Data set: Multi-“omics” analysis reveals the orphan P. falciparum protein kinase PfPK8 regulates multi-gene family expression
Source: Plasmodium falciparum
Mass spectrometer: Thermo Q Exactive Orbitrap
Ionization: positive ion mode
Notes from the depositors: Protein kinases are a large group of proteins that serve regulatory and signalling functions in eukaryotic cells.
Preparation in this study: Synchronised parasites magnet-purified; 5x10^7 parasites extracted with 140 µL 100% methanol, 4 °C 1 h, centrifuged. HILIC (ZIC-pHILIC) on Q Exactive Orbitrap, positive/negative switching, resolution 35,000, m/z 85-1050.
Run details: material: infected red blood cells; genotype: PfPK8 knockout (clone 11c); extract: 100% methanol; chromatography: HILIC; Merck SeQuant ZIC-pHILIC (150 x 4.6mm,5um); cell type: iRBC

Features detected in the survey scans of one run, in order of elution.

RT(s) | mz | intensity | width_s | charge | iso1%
875 | 234.077 | 1.0e5 | 10 | - | -
876 | 342.133 | 3.6e5 | 8 | - | -
876 | 326.182 | 3.4e5 | 8 | - | -
876 | 227.677 | 2.0e5 | 16 | - | -
876 | 453.275 | 1.5e5 | 8 | - | -
877 | 308.065 | 7.6e5 | 11 | - | -
877 | 104.071 | 4.7e5 | 11 | - | -
877 | 347.192 | 4.3e5 | 10 | - | -
877 | 320.074 | 2.7e5 | 8 | - | -
877 | 112.051 | 1.9e5 | 8 | - | -
877 | 420.180 | 1.7e5 | 9 | - | -
877 | 101.071 | 1.6e5 | 8 | - | -
877 | 545.293 | 1.5e5 | 10 | - | -
877 | 499.258 | 1.4e5 | 9 | - | -
877 | 269.194 | 1.2e5 | 11 | - | -
878 | 271.104 | 3.7e5 | 9 | - | -
878 | 191.066 | 1.9e5 | 8 | - | -
878 | 284.127 | 1.9e5 | 6 | - | -
878 | 98.984 | 1.7e5 | 4 | - | -
878 | 332.257 | 1.1e5 | 5 | - | -
879 | 203.052 | 6.2e5 | 8 | - | -
879 | 195.003 | 4.8e5 | 7 | - | -
879 | 441.159 | 2.8e5 | 7 | - | -
879 | 330.046 | 2.4e5 | 10 | - | -
879 | 100.112 | 2.4e5 | 13 | - | -
879 | 262.068 | 2.0e5 | 5 | - | -
879 | 167.034 | 1.4e5 | 10 | - | -
880 | 274.103 | 9.9e5 | 8 | - | -
880 | 419.177 | 8.7e5 | 8 | - | -
880 | 184.046 | 8.3e5 | 4 | - | -
880 | 230.095 | 6.7e5 | 10 | - | -
880 | 270.118 | 5.1e5 | 8 | - | -
880 | 129.066 | 4.7e5 | 9 | - | -
880 | 232.101 | 4.0e5 | 13 | - | -
880 | 214.083 | 3.6e5 | 3 | - | -
880 | 130.159 | 2.3e5 | 11 | - | -
880 | 199.101 | 2.2e5 | 5 | - | -
880 | 300.706 | 1.8e5 | 7 | - | -
880 | 145.049 | 1.8e5 | 5 | - | -
880 | 285.119 | 1.6e5 | 5 | - | -
